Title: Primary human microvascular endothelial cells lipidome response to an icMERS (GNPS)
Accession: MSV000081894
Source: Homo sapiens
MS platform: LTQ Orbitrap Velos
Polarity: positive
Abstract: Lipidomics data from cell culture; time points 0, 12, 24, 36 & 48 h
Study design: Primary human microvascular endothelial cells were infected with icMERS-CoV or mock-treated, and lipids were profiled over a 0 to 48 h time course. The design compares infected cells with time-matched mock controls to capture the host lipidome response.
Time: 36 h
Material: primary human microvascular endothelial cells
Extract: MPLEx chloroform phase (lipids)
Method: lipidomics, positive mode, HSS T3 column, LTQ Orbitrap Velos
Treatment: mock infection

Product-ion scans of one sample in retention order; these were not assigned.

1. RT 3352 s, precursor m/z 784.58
# Weak (<5%)
185.0018, 578.6484, 599.5792, 766.7134
# Medium (5-25%)
600.5895, 601.5646, 723.6186
# Strong (25-60%)
725.5568
# Very strong (>60%)
184.0706, 724.5976

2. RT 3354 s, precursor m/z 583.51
# Weak (<5%)
131.0791, 147.1798, 149.1114, 157.1382, 171.1398, 175.2189, 187.1356, 189.1884, 199.1915, 213.1599, 215.2489, 243.1919, 257.1683, 303.1998, 305.2956, 327.3036, 345.3446, 451.5464, 525.6552, 528.1138, 547.6268
# Medium (5-25%)
201.2415, 261.2589, 267.2793, 269.2682, 271.3056, 285.2202, 368.4315, 425.4675, 471.3323, 491.4573, 509.5657, 566.6219
# Strong (25-60%)
565.5710
# Very strong (>60%)
279.2775, 527.4135

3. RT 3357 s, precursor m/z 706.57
# Weak (<5%)
125.0002, 185.0775, 267.2884
# Strong (25-60%)
266.2850
# Very strong (>60%)
184.0738

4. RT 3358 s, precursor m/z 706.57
# Weak (<5%)
268.3015, 420.3322, 552.6882, 650.5519, 663.5814, 689.7949
# Strong (25-60%)
266.3068
# Very strong (>60%)
184.0740

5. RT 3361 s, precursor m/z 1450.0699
# Weak (<5%)
366.3099, 484.2899, 485.3594, 706.6544, 707.5959, 708.6959, 750.6719
# Medium (5-25%)
361.2772, 362.3080, 365.2314, 583.4879, 584.6473, 585.5321, 946.7424, 947.9277, 948.9005
# Strong (25-60%)
364.1299, 726.5577
# Very strong (>60%)
724.5618, 725.5696

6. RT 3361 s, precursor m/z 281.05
# Weak (<5%)
83.0932, 91.1272, 112.9468, 125.1297, 127.1246, 137.1308, 139.0656, 141.0300, 183.2101, 189.1842, 209.1216, 221.1345, 225.1955, 226.9640, 234.0900, 239.2562
# Medium (5-25%)
149.1035, 150.1335, 151.0971, 193.2065, 235.1876, 244.8192, 253.2252
# Strong (25-60%)
205.2305, 206.1427, 263.2651
# Very strong (>60%)
207.1553

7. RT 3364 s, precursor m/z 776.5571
# Weak (<5%)
184.1092, 292.3393, 388.3273, 391.2828, 392.3314, 510.4753, 591.6418, 716.5758, 717.6407
# Medium (5-25%)
635.6165, 758.6384
# Strong (25-60%)
387.3585
# Very strong (>60%)
390.3015

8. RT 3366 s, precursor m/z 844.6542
# Weak (<5%)
657.7305, 660.5490, 784.6320, 785.7752, 826.8065
# Medium (5-25%)
184.1100, 658.7457, 703.6191, 786.6920
# Very strong (>60%)
659.6663

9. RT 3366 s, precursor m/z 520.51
# Weak (<5%)
247.2488, 256.3118, 264.9225
# Medium (5-25%)
282.2954, 490.4969
# Very strong (>60%)
264.2737, 502.4888

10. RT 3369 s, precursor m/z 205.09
# Strong (25-60%)
95.0253, 177.1272
# Very strong (>60%)
100.9678, 135.1165, 194.9971

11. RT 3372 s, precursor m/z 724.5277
# Weak (<5%)
266.2845, 484.4077, 583.5457
# Medium (5-25%)
706.5878
# Strong (25-60%)
361.3045
# Very strong (>60%)
364.2766

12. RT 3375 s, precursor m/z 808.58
# Weak (<5%)
125.0001, 185.0776, 265.2531, 467.2545, 504.3448, 526.3265, 667.5565
# Strong (25-60%)
146.9821, 603.5355, 749.5106, 808.5846
# Very strong (>60%)
184.0737, 625.5172

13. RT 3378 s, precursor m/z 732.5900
# Weak (<5%)
268.2774, 294.3546, 446.3583, 577.5623, 591.6598, 689.4599, 714.7042
# Medium (5-25%)
266.2991, 292.3052
# Very strong (>60%)
184.0502

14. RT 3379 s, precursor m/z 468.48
# Medium (5-25%)
183.7765, 261.0201
# Strong (25-60%)
138.0508, 184.0737, 203.7798, 209.9637, 260.8273, 283.9523, 329.1649, 338.3769, 363.8050, 403.3915, 419.2336
# Very strong (>60%)
408.4207, 450.4723

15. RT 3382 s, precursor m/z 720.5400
# Weak (<5%)
124.9999, 186.0782, 280.2998, 347.2596, 577.5191, 578.5211
# Medium (5-25%)
185.0773
# Strong (25-60%)
579.5269
# Very strong (>60%)
184.0738

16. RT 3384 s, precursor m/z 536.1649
# Weak (<5%)
207.0325, 225.0435, 239.0951, 283.0304, 297.0844, 355.0712, 399.0080, 503.1090
# Medium (5-25%)
147.0660, 167.0557, 221.0850, 223.0641, 326.9664, 341.0186, 344.9771, 359.0291
# Strong (25-60%)
149.0452, 415.0374
# Very strong (>60%)
281.0516, 299.0623

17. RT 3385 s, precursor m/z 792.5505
# Weak (<5%)
97.1011, 107.0855, 111.1169, 121.1014, 123.1170, 125.0000, 129.0702, 133.1014, 143.0858, 145.1015, 147.1171, 157.1015, 159.1171, 171.1174, 173.1330, 201.1642, 255.2324, 267.2690, 310.3115, 385.2747, 607.5591
# Medium (5-25%)
91.0541, 93.0698, 95.0855, 105.0700, 109.1013, 117.0700, 119.0857, 131.0859, 227.2011, 283.2639, 311.2950, 341.3060, 354.2801
# Very strong (>60%)
184.0738, 651.5362

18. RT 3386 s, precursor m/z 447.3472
# Weak (<5%)
167.0952, 287.7713, 335.4138
# Medium (5-25%)
149.0477
# Strong (25-60%)
85.1104, 307.1758
# Very strong (>60%)
141.1315, 289.1631

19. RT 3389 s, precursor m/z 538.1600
# Weak (<5%)
148.0644, 176.0626, 184.0740, 203.1883, 222.0856, 225.0573, 232.1803, 239.0960, 269.9610, 327.9639, 341.0211, 344.9780, 520.5920
# Medium (5-25%)
147.0661, 150.0440, 151.0413, 167.0552, 221.0849, 223.0642, 328.9651, 342.0164, 343.0151, 346.9736, 359.0258, 361.0261, 415.0373, 416.0378, 505.1072
# Strong (25-60%)
149.0452, 282.0516, 299.0619, 300.0627
# Very strong (>60%)
281.0516, 283.0486, 301.0595, 417.0356

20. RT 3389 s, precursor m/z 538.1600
# Weak (<5%)
282.0658, 299.1074, 301.0949, 521.7295
# Medium (5-25%)
281.1656, 283.0645
# Strong (25-60%)
505.1414
# Very strong (>60%)
521.0776

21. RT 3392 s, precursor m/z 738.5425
# Weak (<5%)
123.0807, 123.1169, 143.0860, 149.1330, 159.1172, 163.1488, 298.3107, 349.2748
# Medium (5-25%)
91.0541, 93.0698, 95.0855, 97.0647, 105.0699, 107.0856, 109.1012, 117.0701, 119.0857, 121.1014, 129.0549, 131.0859, 133.1014, 135.1172, 145.1015, 147.1172, 157.1016, 161.1330, 171.1174, 175.1482, 184.0739, 185.1331, 203.1799, 269.2271, 389.3061
# Strong (25-60%)
280.3004, 378.2773
# Very strong (>60%)
361.2745

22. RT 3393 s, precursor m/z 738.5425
# Weak (<5%)
280.3245, 364.2565, 376.3950, 389.3335, 390.2968, 484.3362, 597.5649
# Medium (5-25%)
350.2471, 720.5926
# Strong (25-60%)
361.2688
# Very strong (>60%)
378.2990

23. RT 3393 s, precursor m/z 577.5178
# Weak (<5%)
93.0697, 99.0809, 107.0856, 111.0806, 113.0966, 125.0955, 125.1327, 127.1118, 139.1120, 151.1484, 153.1277, 163.1483, 165.1640, 167.1431, 177.1640, 179.1805, 181.1584, 191.1807, 205.1950, 219.2115, 221.2266, 237.2216, 267.2698
# Medium (5-25%)
97.1011, 111.1168, 121.1013, 123.1170, 135.1171, 137.1327, 149.1328, 239.2375, 247.2422, 265.2530
# Strong (25-60%)
95.0854, 109.1012
# Very strong (>60%)
577.5197

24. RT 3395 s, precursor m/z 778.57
# Weak (<5%)
184.1418, 293.3313, 416.3707, 417.3766, 418.3064
# Medium (5-25%)
387.3428, 388.3503, 389.4219, 392.3079, 759.7166, 760.6844
# Strong (25-60%)
390.3537, 391.3452
# Very strong (>60%)
637.6385

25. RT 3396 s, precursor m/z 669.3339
# Weak (<5%)
179.2022, 195.1921, 312.3524, 648.8311, 650.7712
# Medium (5-25%)
277.2958
# Strong (25-60%)
339.9846
# Very strong (>60%)
295.3412, 652.2291

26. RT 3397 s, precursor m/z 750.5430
# Weak (<5%)
97.0647, 109.1012, 135.1170, 149.1328, 159.1169, 161.1326, 175.1485, 185.1322, 310.3121, 359.2583
# Medium (5-25%)
91.0540, 93.0697, 95.0854, 105.0698, 107.0855, 117.0701, 119.0856, 121.1013, 129.0547, 131.0858, 133.1014, 145.1016, 147.1170, 157.1012, 171.1170, 185.0772, 186.0781, 203.1797, 266.2845, 269.2264, 292.3007, 364.2616
# Strong (25-60%)
387.2899, 390.2770
# Very strong (>60%)
184.0736, 361.2741

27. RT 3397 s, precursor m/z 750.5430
# Weak (<5%)
185.0941, 359.3082, 390.9328, 484.4061
# Medium (5-25%)
184.0818, 361.3564, 387.3429, 392.3381, 609.6083, 732.6890
# Strong (25-60%)
364.3104
# Very strong (>60%)
390.3305

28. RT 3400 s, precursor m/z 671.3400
# Weak (<5%)
151.1227, 194.1449, 212.8586, 235.0995, 278.1807, 605.7042, 615.8914, 655.1690
# Medium (5-25%)
279.3240, 297.3599, 339.9842, 341.1654, 341.9777, 652.4319, 653.5018
# Strong (25-60%)
295.3366
# Very strong (>60%)
654.3503

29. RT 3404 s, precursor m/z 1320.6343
# Weak (<5%)
436.3689, 446.8334, 610.7089, 612.5621, 613.2644, 689.7574, 780.8725, 783.8298, 791.8760, 837.7324, 947.8017, 1044.8091, 1141.1956, 1204.2079
# Medium (5-25%)
529.7856, 585.3578, 611.7022, 613.9987, 628.7426, 629.6577, 631.6486, 782.8189, 790.8427, 792.8009, 953.9254, 954.6320, 955.2334, 956.0403, 1116.0504, 1158.9421, 1181.6139
# Strong (25-60%)
630.7580, 811.8020, 1116.9148, 1117.9132
# Very strong (>60%)
810.7509

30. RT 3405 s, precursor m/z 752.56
# Medium (5-25%)
93.0697, 105.0698, 107.0854, 109.1012, 117.0699, 121.1014, 129.0550, 131.0856, 133.1017, 145.1015, 147.1172, 203.1804, 266.2842, 267.2884, 293.3042, 330.2796, 356.2947, 361.2737, 363.2835, 365.2622, 368.3531, 390.2776, 391.2804
# Strong (25-60%)
91.0541, 95.0853, 97.1010, 111.1167, 119.0855, 185.0775, 186.0777, 362.2780, 387.2892, 389.2971
# Very strong (>60%)
184.0737, 388.2929, 611.5411

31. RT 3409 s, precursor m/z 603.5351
# Weak (<5%)
91.0542, 95.0496, 96.0890, 97.0648, 99.0804, 105.0452, 111.0806, 113.0963, 125.0961, 125.1329, 127.1123, 139.1123, 167.1434, 177.1642, 179.1799, 181.1594, 191.1799, 205.1961
# Medium (5-25%)
111.1169, 123.1170, 137.1328, 151.1485, 153.1277, 163.1486, 165.1640, 247.2425, 265.2533, 603.5381
# Strong (25-60%)
93.0698, 97.1011, 107.0856, 149.1329
# Very strong (>60%)
95.0855, 109.1013, 121.1014, 135.1171

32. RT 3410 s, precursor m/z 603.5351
# Weak (<5%)
137.1158, 153.1254, 163.1476, 165.1271, 173.1523, 177.1550, 179.1402, 181.1566, 191.2240, 195.2388, 205.2592, 209.1215, 237.2048, 263.2676, 303.2903, 323.3303, 339.2779, 511.5995, 547.5338, 567.5812, 584.6237
# Medium (5-25%)
135.1252, 149.1152, 151.1439, 247.2491, 529.5532, 585.6034
# Strong (25-60%)
321.2759
# Very strong (>60%)
265.2226

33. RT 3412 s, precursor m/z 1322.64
# Weak (<5%)
502.4627, 527.8671, 608.6262, 613.6146, 617.4254, 631.5680, 652.5922, 771.6056, 787.1974, 817.0184, 904.7103, 915.0936, 917.1419, 928.1350, 1116.8959, 1120.1986, 1138.7684, 1160.9048, 1225.1022, 1226.8884, 1277.0658, 1278.2040, 1284.3660, 1306.1899
# Medium (5-25%)
693.5939, 758.8931, 766.9851, 770.8317, 782.8829, 810.9294, 811.8213, 813.8976, 956.9213, 1037.7312, 1118.0425
# Very strong (>60%)
812.7890

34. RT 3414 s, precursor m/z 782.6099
# Weak (<5%)
496.5665, 627.6091, 639.6954, 640.7180, 705.7875, 739.5420
# Medium (5-25%)
599.5823, 706.6649
# Strong (25-60%)
723.5425
# Very strong (>60%)
184.0642, 641.6494

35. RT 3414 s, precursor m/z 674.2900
# Weak (<5%)
247.2338, 268.2927, 298.3307, 309.3658, 310.2999, 323.3550, 327.3672, 362.3943, 390.4785, 407.4179, 437.6548, 459.5555, 483.7017, 485.5293, 489.4618, 492.4198, 553.6627, 554.6906, 595.0623, 599.7170, 613.7589, 614.7571, 615.6474, 627.3078, 632.7768, 637.7443
# Medium (5-25%)
281.2873, 295.2883, 392.4189, 616.9213, 638.7532, 639.6581
# Strong (25-60%)
364.3138, 655.7406, 657.4974
# Very strong (>60%)
656.7311

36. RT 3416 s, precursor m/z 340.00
# Weak (<5%)
95.0850, 97.1008, 100.0268, 102.0912, 107.0530, 118.9911, 124.0231, 135.1171, 146.9856, 162.1332, 168.9895, 216.9904, 248.0109, 263.0118, 282.9166, 283.2696, 289.9426, 308.0204, 309.9959, 330.7422
# Medium (5-25%)
91.0086, 104.0166, 105.0242, 121.0194, 196.9837, 218.9845, 230.0220
# Very strong (>60%)
130.9917, 276.0432

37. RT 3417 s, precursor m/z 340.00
# Weak (<5%)
91.1126, 95.0980, 96.1327, 124.1308, 136.1535, 142.1023, 169.0053, 178.1700, 180.2281, 191.2098, 209.2326, 213.0672, 228.2200, 284.2902, 293.3005, 303.2469, 325.0056
# Medium (5-25%)
104.1079, 110.8975, 121.1041, 131.0474, 197.0426, 219.0220, 230.0712, 262.9608, 283.3344, 304.0717
# Very strong (>60%)
276.0297

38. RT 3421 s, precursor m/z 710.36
# Weak (<5%)
90.0170, 94.1126, 103.1079, 113.1330, 115.8637, 188.0908, 272.1974, 275.0138, 312.3785, 356.3079, 387.3263, 430.1955, 534.1065, 558.2861, 616.1821
# Medium (5-25%)
95.0854, 97.1003, 184.0730, 227.1674, 264.1893, 268.2908, 311.2941, 486.0359, 540.8395, 653.5095
# Strong (25-60%)
283.2637, 297.2801
# Very strong (>60%)
266.2846, 267.2879

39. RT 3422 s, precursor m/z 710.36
# Medium (5-25%)
255.2957, 295.3277, 325.3693, 340.4168, 379.3979, 402.1061, 403.3209, 407.3693, 437.2792, 493.2990, 530.6866, 533.2582, 550.8937, 568.6537, 569.5194, 584.5892, 597.7816, 599.2084, 611.6000, 622.6464, 623.4495, 634.7558, 639.5652, 647.7859, 652.6145, 664.7797, 674.7889, 675.6804
# Strong (25-60%)
667.5893, 691.7698, 693.8404
# Very strong (>60%)
267.3121, 297.2727, 653.5739, 654.5797, 692.9541

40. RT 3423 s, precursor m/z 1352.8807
# Weak (<5%)
538.5262, 540.7375, 629.7676, 671.5237, 723.5237, 739.6204, 744.7228, 769.5763, 789.6934, 795.6198, 800.7444, 836.9009, 853.9338, 873.9636, 884.5388, 995.9733, 1132.8419, 1149.8644, 1307.9426, 1309.2731, 1310.9208
# Medium (5-25%)
603.6768, 635.4019, 745.5255, 796.8115, 811.8212, 814.7410, 815.8511, 966.2924, 1146.0177, 1331.0422
# Strong (25-60%)
787.6723, 797.7634
# Very strong (>60%)
786.6945, 812.8307, 813.7551
